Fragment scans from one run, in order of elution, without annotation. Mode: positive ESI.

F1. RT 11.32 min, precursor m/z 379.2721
"M/Z","RelativeIntensity"
"97.0586","27"
"98.1062","29"
"117.0727","28"
"157.0958","100"
"158.9798","37"
"180.1745","33"
"189.1494","32"
"195.1177","32"
"197.1278","68"
"204.1261","26"
"210.1310","49"
"214.0061","38"
"223.1604","26"
"225.1477","26"
"235.1382","74"
"249.1503","87"
"250.1638","70"
"375.2921","26"

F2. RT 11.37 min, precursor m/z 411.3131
"M/Z","RelativeIntensity"
"107.0776","67"
"107.0842","54"
"133.0957","63"
"145.0843","61"
"145.0920","57"
"158.9718","52"
"158.9798","70"
"173.1015","65"
"191.0934","71"
"191.1022","100"
"191.1110","70"
"225.1191","59"
"225.1286","55"
"234.1265","52"
"234.1362","56"
"250.1638","54"
"269.1755","59"
"269.1859","60"

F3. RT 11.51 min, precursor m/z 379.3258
"M/Z","RelativeIntensity"
"95.0791","18"
"95.0853","36"
"95.0915","33"
"107.0842","55"
"118.0781","25"
"119.0879","23"
"129.0676","19"
"135.1108","23"
"145.0996","37"
"147.0954","28"
"149.1282","23"
"151.1124","18"
"157.0958","97"
"159.1159","100"
"171.1103","25"
"173.1183","27"
"213.9969","31"
"252.1769","18"

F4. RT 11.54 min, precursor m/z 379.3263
"M/Z","RelativeIntensity"
"109.0980","43"
"118.0643","56"
"118.0713","73"
"118.0781","44"
"121.0922","74"
"121.0992","94"
"121.1062","55"
"135.1108","46"
"135.1181","44"
"159.1079","77"
"159.1159","100"
"159.1239","67"
"185.1355","49"
"198.1277","58"
"198.1367","43"
"199.1392","49"
"265.2616","46"
"377.3003","46"

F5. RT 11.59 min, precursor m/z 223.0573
"M/Z","RelativeIntensity"
"98.9447","43"
"98.9510","100"
"98.9573","92"
"98.9636","45"
"116.9697","64"
"129.0676","66"
"131.0521","51"
"163.0575","42"
"165.0831","62"
"189.0446","30"
"190.9968","30"
"191.9987","57"
"209.0094","43"

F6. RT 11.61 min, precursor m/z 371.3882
"M/Z","RelativeIntensity"
"95.0791","89"
"95.0853","97"
"97.0961","76"
"97.1024","76"
"122.1007","92"
"149.1204","89"
"149.1282","100"
"157.9724","76"
"157.9804","87"
"169.0892","82"
"169.0975","79"
"266.9814","100"
"269.0609","95"
"269.0713","79"
"281.0465","95"
"281.0572","82"
"285.9977","84"
"300.0425","76"

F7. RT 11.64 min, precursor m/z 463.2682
"M/Z","RelativeIntensity"
"107.9666","28"
"108.0854","41"
"113.1076","22"
"125.0872","36"
"149.1282","65"
"159.1159","21"
"175.1043","28"
"254.0157","27"
"293.0215","26"
"316.2172","25"
"339.2194","22"
"355.2182","67"
"410.1591","22"
"411.6524","49"
"411.6782","100"
"411.7298","21"
"411.7555","52"
"463.2623","84"

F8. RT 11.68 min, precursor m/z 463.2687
"M/Z","RelativeIntensity"
"95.0729","32"
"95.0791","80"
"95.0853","85"
"95.0915","40"
"143.0870","25"
"189.9713","25"
"240.1016","29"
"355.1943","32"
"355.2062","42"
"355.2182","42"
"355.2302","51"
"355.2422","46"
"394.8318","28"
"395.3241","32"
"395.3367","40"
"411.6524","100"
"411.6782","64"
"411.7555","70"

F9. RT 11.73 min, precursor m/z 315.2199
"M/Z","RelativeIntensity"
"95.0667","21"
"95.0729","19"
"98.9889","21"
"98.9952","13"
"102.1221","100"
"103.1257","15"
"109.0980","17"
"119.0740","17"
"121.1202","21"
"123.0781","32"
"142.0709","13"
"143.0794","14"
"147.1031","21"
"170.9857","14"
"171.0355","25"
"177.1017","18"
"189.0271","31"
"193.1003","14"

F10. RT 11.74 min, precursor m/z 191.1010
"M/Z","RelativeIntensity"
"103.0419","38"
"105.0696","100"
"115.0612","81"
"117.0727","28"
"119.0879","46"
"129.0603","99"
"130.0724","79"
"141.0659","49"
"146.0728","35"
"147.0646","38"
"154.0700","33"
"157.0560","32"
"158.0762","72"

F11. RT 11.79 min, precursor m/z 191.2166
"M/Z","RelativeIntensity"
"105.0370","70"
"109.0317","80"
"115.0408","77"
"116.0580","48"
"117.0796","55"
"121.0643","88"
"123.0428","100"
"147.0415","88"
"147.0800","70"
"155.0885","80"
"158.0682","40"

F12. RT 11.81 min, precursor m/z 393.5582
"M/Z","RelativeIntensity"
"130.9939","60"
"131.0012","86"
"131.0084","54"
"157.0003","47"
"184.9800","46"
"209.1288","53"
"209.1380","41"
"211.1265","73"
"211.1357","100"
"211.1449","73"
"224.1387","53"
"224.1482","46"
"233.1266","44"
"234.0876","46"
"250.1538","63"
"250.1638","87"
"250.1739","59"
"332.2490","44"

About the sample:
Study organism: Fungi
Acquired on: micrOTOF
Preparation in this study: Crude extracts of fungal pure cultures analysed by UPLC-HR-ESI-MS/MS on a micrOTOF instrument.
Study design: Crude extracts of fungal strains isolated from the root endosphere of various plant species across Europe were profiled by UPLC-HR-ESI-MS/MS for chemotaxonomy. Each run is a different strain grown in pure culture, so there is no designed comparison between conditions.
Sample: material: crude extract of pure culture; setting: root endosphere of plants, Europe; method: UPLC-HR-ESI-MS/MS micrOTOF
Project: Metabolomics-based chemotaxonomy of root endophytic fungi - UPLC-HR-ESI-MS/MS dataset
